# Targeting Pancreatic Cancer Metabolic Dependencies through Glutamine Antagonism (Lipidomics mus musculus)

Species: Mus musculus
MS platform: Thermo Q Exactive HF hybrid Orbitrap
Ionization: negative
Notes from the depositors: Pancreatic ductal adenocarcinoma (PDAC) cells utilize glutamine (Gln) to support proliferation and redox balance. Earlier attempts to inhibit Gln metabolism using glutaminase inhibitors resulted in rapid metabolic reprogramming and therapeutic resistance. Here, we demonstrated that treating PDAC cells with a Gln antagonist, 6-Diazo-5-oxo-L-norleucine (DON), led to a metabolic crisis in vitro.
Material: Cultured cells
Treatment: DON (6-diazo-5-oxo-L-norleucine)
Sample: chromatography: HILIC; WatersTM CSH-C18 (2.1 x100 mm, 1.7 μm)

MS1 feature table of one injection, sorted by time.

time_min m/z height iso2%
10.99 749.582 2.5e4 -
10.99 1011.541 1.8e4 33
10.99 981.500 1.7e4 -
10.99 885.083 1.4e4 -
10.99 959.519 1.2e4 -
10.99 921.508 1.0e4 -
10.99 676.392 9.3e3 -
10.99 861.104 7.9e3 -
10.99 772.550 7.9e3 -
10.99 1175.545 6.9e3 -
10.99 1028.533 6.8e3 -
10.99 583.469 6.6e3 -
10.99 694.503 6.1e3 -
11.01 871.571 2.2e4 25
11.01 1093.544 1.4e4 -
11.01 840.455 1.1e4 32
11.01 1107.559 1.0e4 38
11.01 800.546 9.6e3 -
11.01 917.539 8.1e3 -
11.01 440.284 7.0e3 -
11.01 792.576 6.3e3 -
11.01 1083.515 6.2e3 -
11.01 1101.543 6.0e3 91
11.03 782.496 6.3e4 13
11.03 858.482 1.0e4 -
11.03 818.473 9.4e3 -
11.05 864.499 2.7e4 14
11.05 721.503 2.2e4 -
11.05 857.556 1.4e4 -
11.05 845.491 1.3e4 -
11.05 850.484 8.2e3 -
11.05 946.504 7.7e3 -
11.05 880.465 7.0e3 -
11.05 932.486 6.8e3 -
11.05 902.446 6.3e3 -
11.07 788.541 4.8e4 12
11.07 993.569 1.4e4 -
11.07 867.473 1.2e4 -
11.09 746.514 9.2e3 -
11.12 824.582 2.5e4 19
11.12 553.875 6.8e3 -
11.14 899.567 7.6e3 -
11.14 659.466 6.6e3 -
11.14 844.489 6.5e3 -
11.14 764.545 6.4e3 -
11.16 808.512 3.9e4 -
11.16 762.507 1.9e4 -
11.16 890.515 1.7e4 -
11.20 694.483 1.2e4 -
11.20 866.471 7.4e3 -
11.23 613.480 7.7e3 -
11.23 804.568 6.3e3 -
11.25 749.525 3.4e4 -
11.25 829.523 2.5e4 -
11.25 805.478 8.4e3 -
11.25 897.510 7.7e3 -
11.27 832.514 1.8e4 -
11.27 911.526 1.1e4 -
11.27 893.490 8.9e3 -
11.27 891.518 8.5e3 -
11.27 914.517 7.9e3 -
11.27 815.507 6.8e3 -
11.29 712.493 1.2e4 -
11.29 871.508 7.5e3 -
11.29 826.562 7.1e3 -
11.33 864.577 6.0e4 17
11.33 840.577 5.8e4 18
11.33 932.564 6.0e3 -
11.36 822.565 2.8e4 -
11.36 746.534 2.3e4 -
11.36 760.551 8.3e3 -
11.38 814.561 6.0e4 34
11.38 1061.563 2.0e4 -
11.38 587.508 1.4e4 -
11.38 828.577 1.2e4 -
11.38 858.527 1.2e4 -
11.38 965.544 1.1e4 -
11.38 564.344 1.1e4 -
11.38 648.371 8.0e3 -
11.38 1143.565 6.5e3 -
11.38 917.497 6.3e3 -
11.40 863.557 5.1e4 -
11.40 979.560 3.3e4 18
11.40 761.202 2.5e4 -
11.40 919.571 2.4e4 -
11.40 914.548 2.3e4 -
11.40 440.283 1.9e4 -
11.40 1075.578 1.6e4 -
11.40 845.564 1.5e4 -
11.40 832.545 1.5e4 -
11.40 1532.135 1.4e4 -
11.40 987.558 1.3e4 -
11.40 929.566 1.3e4 -
11.40 969.531 1.2e4 -
11.40 762.215 1.1e4 -
11.40 845.542 9.5e3 -
11.40 777.576 9.1e3 -
11.40 957.801 9.0e3 -
11.40 509.352 8.3e3 -
11.40 698.474 8.1e3 -
